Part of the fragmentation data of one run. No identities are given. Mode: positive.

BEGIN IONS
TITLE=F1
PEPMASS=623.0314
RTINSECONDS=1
623.0319 100
540.0039 99
477.9850 34
558.0162 34
475.9889 24
393.9657 23
455.9853 18
415.9677 16
413.9707 13
541.0052 11
331.9412 10
457.9804 6
289.9312 6
351.9507 6
353.9487 5
291.9268 4
395.9585 4
END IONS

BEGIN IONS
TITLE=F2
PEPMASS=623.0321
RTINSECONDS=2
623.0314 100
540.0037 94
477.9870 33
558.0142 28
393.9632 21
475.9892 19
455.9820 17
415.9653 12
331.9442 11
413.9709 11
541.0078 10
289.9293 8
351.9507 8
353.9466 6
457.9809 5
125.9672 4
311.9362 4
END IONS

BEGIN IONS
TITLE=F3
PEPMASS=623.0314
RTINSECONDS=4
540.0040 100
623.0315 96
477.9859 40
558.0158 33
393.9630 23
475.9890 18
455.9827 17
415.9662 15
413.9696 13
331.9435 12
541.0075 10
351.9518 9
289.9306 8
457.9819 6
395.9610 6
353.9455 5
373.9583 4
END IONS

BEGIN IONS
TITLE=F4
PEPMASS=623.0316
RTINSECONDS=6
623.0306 100
540.0035 99
477.9859 34
558.0135 34
475.9894 23
393.9644 22
455.9824 19
413.9699 17
415.9675 14
331.9423 11
541.0081 10
351.9486 8
457.9774 7
289.9330 6
291.9257 5
333.9415 5
125.9669 5
353.9466 5
287.9355 4
478.9855 4
269.9243 4
END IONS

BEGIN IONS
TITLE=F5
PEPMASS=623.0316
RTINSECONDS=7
623.0325 100
540.0041 100
477.9858 41
558.0156 33
475.9905 23
393.9647 21
455.9805 20
415.9651 16
413.9701 13
331.9446 11
541.0086 11
351.9506 7
457.9807 7
353.9457 6
373.9558 6
289.9297 6
269.9242 5
395.9602 5
290.9142 5
559.0166 5
309.9417 4
311.9366 4
END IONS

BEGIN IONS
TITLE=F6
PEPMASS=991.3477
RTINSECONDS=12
325.1024 100
163.0397 80
145.0265 45
289.0789 13
326.1038 12
84.9982 12
127.0140 11
164.0432 10
365.0987 9
203.0322 7
487.1600 5
527.1606 5
146.0281 5
165.0458 4
97.0010 4
END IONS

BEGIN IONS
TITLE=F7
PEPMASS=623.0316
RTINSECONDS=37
540.0038 100
623.0322 99
477.9845 39
558.0145 32
475.9896 22
393.9627 19
455.9844 18
413.9718 14
415.9674 13
541.0096 13
331.9426 12
351.9511 10
457.9786 8
289.9290 5
395.9610 5
291.9264 4
353.9471 4
373.9558 4
END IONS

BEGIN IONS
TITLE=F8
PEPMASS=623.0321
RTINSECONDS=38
623.0313 100
540.0041 94
477.9860 38
558.0142 28
475.9886 20
393.9620 18
455.9820 16
415.9668 14
413.9691 12
351.9491 9
331.9428 8
541.0067 8
289.9325 5
457.9801 5
269.9254 4
291.9299 4
290.9143 4
287.9351 4
478.9842 4
311.9376 4
END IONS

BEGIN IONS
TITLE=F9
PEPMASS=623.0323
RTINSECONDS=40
623.0329 100
540.0033 91
477.9843 36
558.0137 29
475.9912 21
393.9630 17
455.9826 16
413.9744 13
415.9659 13
541.0070 13
331.9427 11
351.9507 8
289.9317 7
457.9762 5
291.9263 5
353.9429 4
395.9624 4
333.9400 4
287.9326 4
END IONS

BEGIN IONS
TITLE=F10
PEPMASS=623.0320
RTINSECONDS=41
623.0327 100
540.0042 93
477.9850 32
558.0156 28
475.9896 22
455.9825 18
393.9631 18
413.9698 13
415.9647 13
541.0060 12
331.9439 9
351.9515 8
289.9319 6
457.9792 5
373.9568 5
291.9272 4
352.9391 4
END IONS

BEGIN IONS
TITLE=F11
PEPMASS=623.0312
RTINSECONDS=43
540.0042 100
623.0314 99
477.9857 35
558.0160 31
393.9635 23
475.9882 22
455.9840 19
415.9657 13
413.9707 13
331.9432 10
541.0069 8
289.9323 8
351.9503 8
457.9798 6
478.9857 5
333.9399 4
395.9616 4
290.9181 4
353.9469 4
269.9244 4
125.9677 4
287.9334 4
373.9555 4
END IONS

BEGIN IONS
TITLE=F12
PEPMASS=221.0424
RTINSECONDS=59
186.0707 100
108.0412 93
185.0639 85
107.0327 30
221.0415 25
170.0503 11
159.0571 8
169.0427 5
187.0740 4
160.0613 3
130.9767 3
109.0438 3
81.0277 3
80.0187 3
78.9988 2
134.0466 2
116.9574 2
END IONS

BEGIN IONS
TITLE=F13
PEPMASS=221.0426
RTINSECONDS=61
186.0696 100
185.0628 69
108.0405 33
107.0328 23
221.0422 17
169.0439 6
159.0550 5
187.0800 4
171.0531 3
109.0453 3
END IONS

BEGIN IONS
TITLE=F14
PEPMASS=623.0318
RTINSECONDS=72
623.0308 100
540.0033 94
477.9854 38
558.0148 30
475.9885 22
393.9630 17
455.9820 14
413.9698 13
415.9636 12
331.9454 11
541.0070 9
351.9501 7
289.9311 5
353.9474 4
291.9272 4
457.9792 4
248.9639 4
END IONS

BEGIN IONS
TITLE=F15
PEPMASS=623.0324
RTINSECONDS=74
540.0032 100
623.0314 98
477.9860 35
558.0151 28
475.9902 19
455.9823 18
393.9636 17
415.9655 13
413.9703 12
331.9437 11
541.0061 9
351.9501 9
269.9216 6
457.9794 6
478.9810 5
353.9444 5
287.9343 4
289.9263 4
290.9162 4
END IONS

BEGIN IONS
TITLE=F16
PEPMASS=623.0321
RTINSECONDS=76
540.0041 100
623.0327 98
477.9857 38
558.0143 32
475.9907 20
393.9632 18
455.9837 16
413.9697 13
415.9652 12
351.9525 11
541.0060 10
331.9435 9
291.9267 5
289.9314 5
353.9466 5
125.9664 5
373.9560 5
457.9794 5
559.0161 4
395.9603 4
391.9715 4
END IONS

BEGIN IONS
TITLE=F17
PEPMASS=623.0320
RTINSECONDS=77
623.0316 100
540.0047 87
477.9861 38
558.0160 28
455.9816 20
393.9638 20
475.9893 18
415.9656 13
413.9695 12
331.9444 12
541.0058 9
457.9777 8
351.9495 8
353.9489 5
291.9269 5
373.9579 5
125.9674 5
290.9160 4
END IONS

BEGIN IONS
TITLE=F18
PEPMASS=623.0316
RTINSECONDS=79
623.0320 100
540.0035 90
477.9852 32
558.0126 31
475.9895 18
455.9830 16
393.9651 16
415.9670 12
413.9690 11
541.0059 10
331.9449 9
351.9503 6
289.9320 5
457.9846 5
END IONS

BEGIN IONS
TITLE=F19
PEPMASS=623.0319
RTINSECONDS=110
623.0319 100
540.0034 87
558.0150 32
477.9856 31
393.9643 20
455.9835 18
475.9877 17
413.9708 12
541.0070 11
415.9685 10
331.9445 9
351.9524 8
289.9314 5
353.9470 5
457.9797 4
478.9789 4
291.9251 4
333.9412 4
373.9555 4
END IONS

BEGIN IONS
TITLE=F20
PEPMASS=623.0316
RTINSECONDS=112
623.0319 100
540.0045 83
477.9846 36
558.0159 25
475.9893 19
393.9637 18
415.9667 14
455.9846 12
413.9718 12
541.0059 8
331.9439 8
351.9515 7
269.9243 4
457.9835 4
353.9458 4
559.0156 4
289.9321 4
END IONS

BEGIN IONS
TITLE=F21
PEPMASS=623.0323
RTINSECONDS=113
623.0316 100
540.0050 88
477.9853 34
558.0153 26
393.9636 19
455.9820 17
475.9906 16
415.9676 15
413.9714 11
331.9425 10
541.0081 8
351.9520 8
289.9315 7
457.9809 5
END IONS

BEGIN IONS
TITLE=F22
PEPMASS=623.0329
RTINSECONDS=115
623.0319 100
540.0040 86
477.9845 28
558.0156 26
475.9907 15
455.9829 14
393.9639 14
415.9673 12
331.9424 11
413.9687 10
351.9505 9
541.0045 8
289.9304 6
457.9796 5
290.9160 4
END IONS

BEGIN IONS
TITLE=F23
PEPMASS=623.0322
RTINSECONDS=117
623.0318 100
540.0044 79
477.9864 33
558.0154 28
475.9905 18
393.9647 16
455.9837 16
413.9706 12
415.9640 11
331.9436 10
351.9509 9
541.0064 9
457.9768 6
289.9323 5
291.9265 4
287.9349 4
373.9546 4
269.9221 4
395.9594 4
END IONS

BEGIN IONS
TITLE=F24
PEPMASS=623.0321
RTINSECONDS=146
623.0326 100
540.0028 96
477.9859 36
558.0125 30
475.9883 21
393.9639 19
455.9825 18
415.9661 12
413.9720 10
541.0075 9
331.9417 8
289.9301 6
351.9515 6
333.9380 5
353.9462 5
END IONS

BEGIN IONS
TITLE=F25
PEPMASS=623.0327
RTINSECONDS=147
623.0317 100
540.0037 93
477.9848 35
558.0153 30
393.9648 21
455.9813 21
475.9878 18
413.9723 16
415.9662 12
541.0085 10
331.9447 10
351.9514 9
289.9320 8
353.9459 7
373.9547 7
457.9816 5
395.9609 5
291.9268 4
274.9193 4
287.9340 4
END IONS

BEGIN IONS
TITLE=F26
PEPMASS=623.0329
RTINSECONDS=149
623.0324 100
540.0038 97
477.9854 38
558.0156 31
475.9911 19
393.9639 18
455.9805 16
541.0070 13
415.9657 13
413.9695 12
331.9430 11
351.9503 6
289.9315 6
290.9167 5
353.9489 4
291.9262 4
373.9560 4
END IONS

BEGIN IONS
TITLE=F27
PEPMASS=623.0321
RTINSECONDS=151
623.0306 100
540.0040 82
477.9850 29
558.0140 26
393.9624 20
455.9825 15
475.9889 14
541.0038 9
413.9699 9
415.9675 8
331.9445 8
351.9525 6
289.9317 6
478.9895 4
457.9785 4
125.9670 4
END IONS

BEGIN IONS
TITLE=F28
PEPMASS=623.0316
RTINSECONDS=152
540.0034 100
623.0319 96
477.9856 41
558.0132 33
393.9643 21
475.9884 19
455.9847 18
415.9662 14
413.9719 12
331.9438 10
541.0045 7
351.9515 7
353.9471 5
291.9249 5
290.9162 5
289.9326 5
269.9234 5
395.9556 4
END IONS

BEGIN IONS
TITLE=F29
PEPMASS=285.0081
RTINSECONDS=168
108.0173 100
155.9892 72
92.0206 63
129.9934 7
110.0332 5
65.0056 4
109.0203 4
131.9899 4
93.0236 4
156.9916 3
120.0280 2
80.0199 2
84.0508 2
157.9888 1
285.0051 1
191.9450 1
86.0663 1
219.0237 1
END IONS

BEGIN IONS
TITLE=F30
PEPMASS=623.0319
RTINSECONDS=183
623.0309 100
540.0041 83
477.9861 35
558.0153 29
393.9621 19
475.9882 19
455.9825 15
413.9702 12
415.9670 11
541.0079 10
331.9425 8
289.9300 6
353.9462 5
457.9774 5
END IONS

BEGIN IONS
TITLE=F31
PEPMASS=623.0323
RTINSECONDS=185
623.0319 100
540.0040 92
477.9844 33
558.0146 31
475.9889 21
393.9644 20
455.9845 18
413.9715 14
415.9649 14
331.9429 11
541.0056 9
351.9498 9
457.9790 7
289.9324 6
478.9856 5
291.9263 4
333.9387 4
411.9784 4
125.9660 4
559.0134 4
416.9530 4
269.9240 4
END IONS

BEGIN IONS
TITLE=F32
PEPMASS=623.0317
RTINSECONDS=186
623.0317 100
540.0046 97
477.9857 34
558.0157 28
393.9624 22
475.9880 20
455.9842 19
415.9667 14
413.9706 13
541.0072 11
331.9454 11
289.9298 9
129.0786 7
351.9500 7
457.9780 6
287.9353 6
353.9488 6
269.9249 6
125.9669 5
352.9352 5
395.9570 4
559.0175 4
291.9257 4
290.9144 4
END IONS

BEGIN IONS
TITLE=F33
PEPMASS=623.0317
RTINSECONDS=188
623.0310 100
540.0035 94
477.9857 35
558.0152 30
475.9887 23
393.9626 23
455.9817 17
413.9695 15
415.9681 11
541.0098 9
351.9524 8
331.9453 8
289.9320 7
457.9785 7
478.9862 5
373.9572 5
129.0764 5
395.9575 4
559.0126 4
333.9419 4
391.9662 4
END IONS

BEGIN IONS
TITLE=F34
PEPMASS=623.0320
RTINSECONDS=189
623.0300 100
540.0034 96
477.9852 36
558.0143 32
393.9628 24
475.9903 21
415.9679 14
413.9713 13
455.9834 13
331.9428 12
541.0038 9
351.9523 6
457.9753 6
289.9319 5
290.9144 5
353.9473 5
373.9561 4
478.9842 4
333.9430 4
END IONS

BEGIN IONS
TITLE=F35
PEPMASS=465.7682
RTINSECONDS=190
129.0771 100
84.0504 40
86.0668 28
110.0449 25
84.0141 20
159.0706 18
129.0420 17
136.0531 17
120.0527 17
102.0277 15
130.0373 14
70.0338 14
229.1379 13
240.1227 11
195.0591 11
183.1293 10
215.1215 10
354.7332 10
144.0462 9
132.0560 9
230.1118 9
112.0595 8
213.0687 8
324.1535 8
121.0609 8
130.0814 8
175.0979 8
425.2085 7
231.1100 7
127.0617 7
200.1214 7
141.0790 7
157.0911 7
166.0654 7
276.1505 7
186.1073 7
END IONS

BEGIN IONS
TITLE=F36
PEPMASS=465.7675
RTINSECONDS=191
129.0772 100
86.0668 64
70.0329 35
84.0505 32
110.0450 29
120.0557 25
136.0519 19
227.1013 19
129.0426 15
159.0678 14
112.0593 14
171.0920 13
226.1008 13
183.1294 13
230.1004 12
102.0271 12
156.0560 11
101.0813 11
350.2150 10
115.0611 10
130.0221 10
367.2312 10
147.0542 9
351.1964 9
147.0904 9
215.1216 9
307.1079 9
245.1184 8
188.1289 8
201.1089 8
355.2356 8
172.0840 8
253.1517 8
313.1439 8
341.1778 8
344.1807 8
END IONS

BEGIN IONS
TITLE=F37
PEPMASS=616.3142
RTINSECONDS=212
540.0006 100
129.0768 100
120.0544 49
86.0664 41
159.0702 33
263.1277 32
102.0273 32
215.1224 32
477.9795 30
84.0518 29
157.1106 24
613.2936 23
558.0204 22
187.0653 21
203.0869 21
258.0918 20
386.1881 20
575.2655 20
148.0346 20
429.1950 19
209.0771 19
244.1140 19
255.1269 19
196.0850 18
513.2522 17
199.1591 17
320.9709 17
302.1415 17
558.2551 17
136.0370 17
576.9843 17
415.9649 16
516.5897 16
201.0991 16
513.5632 16
613.3533 16
END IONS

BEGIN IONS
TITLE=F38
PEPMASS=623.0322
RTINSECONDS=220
540.0044 100
623.0311 99
477.9854 40
558.0143 29
393.9638 23
475.9924 22
455.9801 16
415.9669 11
331.9442 11
413.9706 11
541.0065 10
351.9500 9
457.9801 7
289.9312 6
287.9366 5
129.0780 5
395.9633 5
END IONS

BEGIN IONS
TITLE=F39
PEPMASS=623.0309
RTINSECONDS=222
623.0322 100
540.0042 98
558.0154 35
477.9836 32
393.9628 22
475.9910 21
455.9839 16
415.9665 13
413.9709 12
331.9429 12
541.0077 10
289.9300 7
351.9533 7
457.9788 6
333.9397 6
290.9153 6
395.9585 5
125.9654 4
129.0762 4
269.9226 4
84.0501 4
86.0653 4
349.9558 4
END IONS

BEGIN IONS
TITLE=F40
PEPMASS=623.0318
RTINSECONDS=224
540.0041 100
623.0311 97
477.9855 42
558.0164 36
393.9650 24
475.9896 23
455.9837 21
413.9706 15
415.9654 13
331.9426 13
541.0090 8
351.9492 7
457.9769 7
478.9789 6
289.9297 5
353.9494 5
395.9595 5
329.9462 4
269.9247 4
291.9247 4
END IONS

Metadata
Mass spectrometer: impact HD
Method: C18 reversed phase, positive ESI, Q-TOF (impact HD)
Run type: blank
Study: Amycolatopsis sp AA4 - small dataset
Tags: Amycolatopsis, Actinobacteria
MassIVE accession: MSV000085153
